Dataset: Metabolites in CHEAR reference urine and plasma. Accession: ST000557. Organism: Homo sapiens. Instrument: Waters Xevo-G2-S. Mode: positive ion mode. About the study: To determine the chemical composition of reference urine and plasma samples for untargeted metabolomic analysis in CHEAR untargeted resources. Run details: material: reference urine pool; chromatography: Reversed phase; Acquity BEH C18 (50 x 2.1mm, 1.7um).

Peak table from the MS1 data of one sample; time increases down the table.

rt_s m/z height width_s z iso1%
107 139.072 1.5e3 9 - -
107 879.668 1.3e3 7 - -
107 128.060 1.2e3 11 - -
107 1005.702 1.2e3 18 - -
107 890.710 1.1e3 10 - -
107 541.073 9.4e2 7 - -
107 881.712 9.3e2 7 - -
107 1130.794 7.8e2 21 2 140
107 1180.939 7.1e2 8 - -
107 1089.546 6.7e2 11 - -
107 1173.685 5.1e2 9 - -
107 548.177 4.4e2 12 - -
107 1095.245 3.2e2 12 3 156
108 773.671 6.6e2 14 - -
108 1043.202 5.8e2 38 - -
108 1004.752 5.7e2 16 - -
108 1180.269 4.9e2 19 1 97
108 1095.906 4.9e2 9 - -
108 778.188 4.5e2 14 - -
108 1096.617 4.4e2 5 - -
108 1008.291 4.1e2 8 - -
108 934.531 3.8e2 11 - -
109 880.686 1.3e3 5 - -
109 753.157 9.8e2 8 - -
109 1016.229 8.7e2 11 - -
109 781.144 8.2e2 21 - -
109 582.083 8.0e2 12 - -
109 171.105 7.4e2 31 - -
109 648.638 7.3e2 15 - -
109 301.527 7.0e2 6 - -
109 906.161 6.3e2 19 - -
109 899.207 5.8e2 16 - -
109 899.167 5.6e2 6 - -
109 648.096 3.8e2 9 - -
109 906.627 3.0e2 7 - -
110 755.720 1.4e3 13 - -
110 598.062 1.3e3 11 - -
110 585.046 8.5e2 21 - -
110 891.233 8.1e2 10 - -
110 630.148 6.7e2 13 - -
110 144.080 6.5e2 16 - -
110 878.697 5.9e2 8 - -
110 1017.733 5.8e2 16 - -
110 907.152 5.2e2 13 - -
110 1013.581 4.7e2 7 - -
110 1003.236 4.2e2 9 - -
110 1017.280 3.7e2 17 - -
110 1059.139 3.0e2 11 - -
111 547.075 9.0e2 10 - -
111 881.175 8.6e2 9 - -
111 1130.757 8.5e2 9 - -
111 597.055 8.3e2 14 - -
111 765.640 7.8e2 7 2 121
111 1016.254 7.0e2 28 - -
111 880.770 6.1e2 10 - -
111 752.158 5.5e2 7 - -
111 929.524 5.4e2 12 - -
111 639.679 5.3e2 6 - -
111 1004.211 4.8e2 10 - -
111 1131.741 4.6e2 7 - -
111 907.213 4.3e2 6 - -
111 1032.706 3.4e2 7 - -
112 648.136 1.0e3 21 - -
112 1096.921 9.9e2 10 - -
112 1008.249 9.6e2 17 - -
112 781.133 9.1e2 20 - -
112 906.665 7.5e2 13 - -
112 1013.256 6.4e2 19 - -
112 153.061 5.1e2 5 - -
112 1011.918 4.8e2 9 - -
112 1024.209 4.3e2 8 - -
112 1025.239 4.2e2 9 - -
112 1132.312 3.9e2 18 - -
112 1058.165 3.8e2 12 - -
114 757.174 1.5e3 10 - -
114 891.191 9.5e2 17 2 129
114 279.093 9.4e2 9 - -
114 792.142 8.8e2 12 - -
114 274.996 8.7e2 7 - -
114 1016.742 8.3e2 9 - -
114 765.215 7.6e2 8 2 100
114 830.079 7.6e2 27 - -
114 906.196 5.1e2 10 - -
114 781.671 4.1e2 14 - -
115 755.659 1.4e3 9 - -
115 648.626 8.4e2 9 - -
115 1027.222 8.3e2 8 1 66
115 640.129 7.9e2 16 2 87
115 505.126 7.7e2 8 - -
115 880.167 7.5e2 10 - -
115 598.090 7.4e2 13 - -
115 292.036 6.4e2 6 - -
115 829.083 5.6e2 9 - -
115 878.715 5.3e2 11 - -
115 222.022 5.3e2 7 - -
116 766.166 1.5e3 4 - -
116 640.142 1.2e3 8 2 90
116 160.083 1.1e3 8 - -
116 906.171 9.1e2 6 1 70
116 756.674 7.7e2 8 - -
116 115.051 7.6e2 7 - -
116 899.682 6.9e2 7 - -
116 766.653 5.8e2 8 - -
116 1025.208 5.0e2 9 - -
116 777.129 4.6e2 8 - -
116 291.011 4.6e2 5 - -
116 929.214 4.5e2 9 - -
116 899.146 4.0e2 7 - -
116 773.686 3.9e2 12 - -
117 251.046 1.3e3 11 - -
117 647.621 1.2e3 26 - -
117 890.720 1.0e3 21 - -
117 522.086 9.5e2 13 - -
117 781.651 8.8e2 9 - -
117 1006.196 8.7e2 10 - -
117 766.678 8.5e2 17 - -
117 807.100 7.0e2 18 1 54
117 522.121 7.0e2 11 - -
117 752.182 6.5e2 14 - -
117 891.246 6.2e2 8 2 76
117 172.078 5.3e2 8 - -
117 777.221 5.0e2 24 - -
117 753.698 4.1e2 12 - -
117 658.638 3.5e2 9 - -
117 929.873 3.4e2 8 - -
118 1007.253 1.5e3 9 - -
118 640.157 1.2e3 9 - -
118 547.096 1.0e3 7 - -
118 1004.226 5.9e2 14 - -
118 1003.220 5.3e2 24 - -
118 1188.266 4.0e2 10 - -
118 767.186 3.7e2 11 - -
118 1026.224 3.3e2 10 - -
119 128.066 7.4e2 12 - -
119 656.108 7.3e2 17 - -
119 655.096 5.2e2 11 - -
119 127.057 4.4e2 10 - -
119 829.067 4.2e2 9 - -
119 556.034 4.1e2 7 - -
119 655.638 3.9e2 7 - -
119 902.203 3.7e2 7 - -
119 738.193 3.5e2 10 - -
120 504.122 9.7e2 10 - -
120 766.157 9.3e2 14 - -
120 774.141 8.2e2 12 - -
120 130.065 8.0e2 8 - -
120 780.649 7.6e2 10 - -
120 773.133 7.1e2 7 - -
120 522.603 6.4e2 10 - -
120 774.175 6.3e2 34 - -
120 582.064 6.1e2 12 - -
120 766.228 5.7e2 14 - -
120 758.195 5.3e2 14 - -
120 252.113 5.3e2 8 - -
120 650.642 5.1e2 9 - -
120 1043.184 4.9e2 9 - -
121 629.134 1.1e3 11 - -
121 766.211 1.0e3 20 - -
121 250.052 8.8e2 27 - -
121 145.069 8.6e2 14 - -
121 541.074 8.0e2 10 - -
121 891.170 7.8e2 12 - -
121 807.080 7.7e2 8 1 57
121 327.985 6.9e2 6 - -
121 814.136 6.6e2 11 - -
121 278.526 5.8e2 10 - -
121 814.110 5.7e2 18 - -
121 1016.213 5.3e2 15 - -
121 181.059 4.8e2 5 - -
121 229.141 2.9e2 5 - -
122 647.631 1.4e3 20 - -
122 186.544 1.1e3 16 - -
122 776.676 8.1e2 10 - -
122 890.744 8.1e2 7 - -
122 757.167 7.5e2 5 - -
122 255.083 6.8e2 10 - -
122 526.103 6.7e2 8 - -
122 404.051 6.6e2 9 2 70
122 597.041 6.0e2 9 - -
122 194.525 5.5e2 15 - -
122 144.102 5.4e2 14 - -
122 781.119 4.9e2 16 - -
122 1005.728 4.1e2 5 - -
123 792.133 1.2e3 14 - -
123 396.567 1.0e3 6 2 43
123 547.088 9.5e2 8 - -
123 647.602 9.3e2 16 - -
123 650.618 8.1e2 7 - -
123 301.524 7.4e2 11 - -
123 1027.246 7.3e2 11 - -
123 784.146 7.0e2 16 - -
123 153.057 5.3e2 7 - -
123 639.676 4.4e2 5 - -
123 831.071 4.3e2 7 - -
123 126.049 3.5e2 10 - -
124 155.071 1.2e3 18 - -
124 569.071 1.2e3 23 - -
124 279.027 7.6e2 25 - -
124 237.082 7.3e2 12 - -
124 175.033 6.9e2 12 - -
